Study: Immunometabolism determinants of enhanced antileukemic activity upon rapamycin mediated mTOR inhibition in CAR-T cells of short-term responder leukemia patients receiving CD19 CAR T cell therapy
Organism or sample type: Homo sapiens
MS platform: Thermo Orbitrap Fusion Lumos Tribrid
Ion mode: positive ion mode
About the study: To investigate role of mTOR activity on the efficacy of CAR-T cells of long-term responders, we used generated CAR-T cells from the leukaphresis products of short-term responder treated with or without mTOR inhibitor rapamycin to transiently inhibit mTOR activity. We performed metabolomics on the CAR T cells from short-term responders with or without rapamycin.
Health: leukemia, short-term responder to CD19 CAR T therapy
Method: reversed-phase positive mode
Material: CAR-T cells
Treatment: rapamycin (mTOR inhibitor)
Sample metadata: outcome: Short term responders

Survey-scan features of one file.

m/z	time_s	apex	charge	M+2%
248.0978	549	8.3e5	-	-
357.0712	549	7.8e5	-	-
188.0300	549	7.1e5	-	-
232.0590	549	6.9e5	-	-
238.0763	549	6.0e5	-	-
265.0339	549	5.2e5	-	-
356.0796	549	4.8e5	-	-
140.0682	549	4.2e5	-	-
215.0602	549	3.8e5	-	-
274.0496	549	3.0e5	-	-
252.0270	549	2.9e5	-	-
233.0233	549	2.8e5	-	-
259.0936	549	2.7e5	-	-
479.2104	549	2.7e5	-	-
302.1964	549	6.1e5	1	-
261.0180	549	3.7e5	-	-
223.0490	549	3.6e5	-	-
224.0075	549	3.4e5	-	-
289.0345	549	2.9e5	-	-
409.1375	549	2.7e5	-	-
216.0813	549	2.7e5	1	-
243.1830	550	3.8e5	2	-
123.0403	552	2.9e5	-	-
125.9862	554	7.3e5	-	-
367.1498	554	5.7e5	1	-
130.9664	554	4.8e5	-	-
123.0997	554	4.1e5	-	-
123.0403	554	3.2e5	-	-
217.1047	555	1.3e6	-	-
111.0202	555	2.8e5	-	-
240.1806	557	8.1e5	1	-
113.9637	557	1.9e6	-	-
145.0352	557	9.8e5	-	-
141.9586	557	9.7e5	-	-
236.9388	557	5.7e5	-	-
140.9820	557	2.9e5	-	-
118.0862	558	1.3e6	-	-
132.0036	558	4.5e5	-	-
243.1830	559	1.1e6	2	-
132.0036	560	4.1e5	-	-
128.9508	561	8.4e5	-	-
130.0079	561	3.7e5	-	-
136.0618	562	6.4e5	-	-
222.1491	562	2.9e5	1	-
145.0353	562	9.9e5	-	-
346.2223	562	3.5e5	1	-
158.0029	563	9.3e5	-	-
178.1340	563	8.2e5	1	-
221.1699	563	4.2e5	2	-
130.0079	564	3.8e5	-	-
140.9821	564	2.7e5	-	-
125.9862	565	7.5e5	1	-
196.1332	565	1.4e6	1	-
123.0804	565	4.6e5	-	-
311.1321	565	3.1e5	1	-
123.0403	565	3.0e5	-	-
130.9664	568	4.4e5	-	-
208.1161	570	2.1e6	-	-
123.0403	571	3.3e5	-	-
181.0836	572	8.6e5	1	-
125.9862	572	7.6e5	-	-
141.0910	572	5.7e5	1	-
712.3619	572	3.0e5	-	-
128.9507	573	7.2e5	-	-
190.9931	573	1.6e6	-	-
261.1309	573	8.1e5	1	-
284.2068	573	7.1e5	1	-
132.0036	573	3.8e5	-	-
123.0804	574	4.8e5	-	-
256.1755	574	4.4e5	-	-
316.2119	574	3.3e5	1	-
123.0997	575	3.4e5	-	-
311.1320	575	3.0e5	-	-
171.9930	576	3.9e5	-	-
708.5100	576	3.9e5	-	-
826.2598	576	3.5e5	3	-
130.0079	576	3.5e5	-	-
125.9862	576	7.3e5	-	-
143.0396	576	4.8e5	-	-
136.1031	576	4.0e5	-	-
708.3669	576	3.7e5	-	-
826.0926	576	3.5e5	3	-
708.6534	576	3.2e5	-	-
182.1087	577	9.2e5	1	-
128.9507	577	7.7e5	-	-
132.0035	577	4.0e5	-	-
123.0997	577	3.6e5	-	-
123.0403	577	3.4e5	-	-
261.1444	577	3.3e5	-	-
114.0913	577	2.9e5	-	-
113.9637	578	1.8e6	-	-
130.9664	578	4.8e5	-	-
343.0340	579	5.8e5	1	-
360.0608	579	5.4e5	1	-
388.0920	579	3.6e5	1	-
365.0160	579	3.4e5	-	-
710.5075	579	3.2e5	-	-
709.9344	580	1.1e6	-	-
710.0777	580	1.0e6	-	-
828.0885	580	9.5e5	3	-
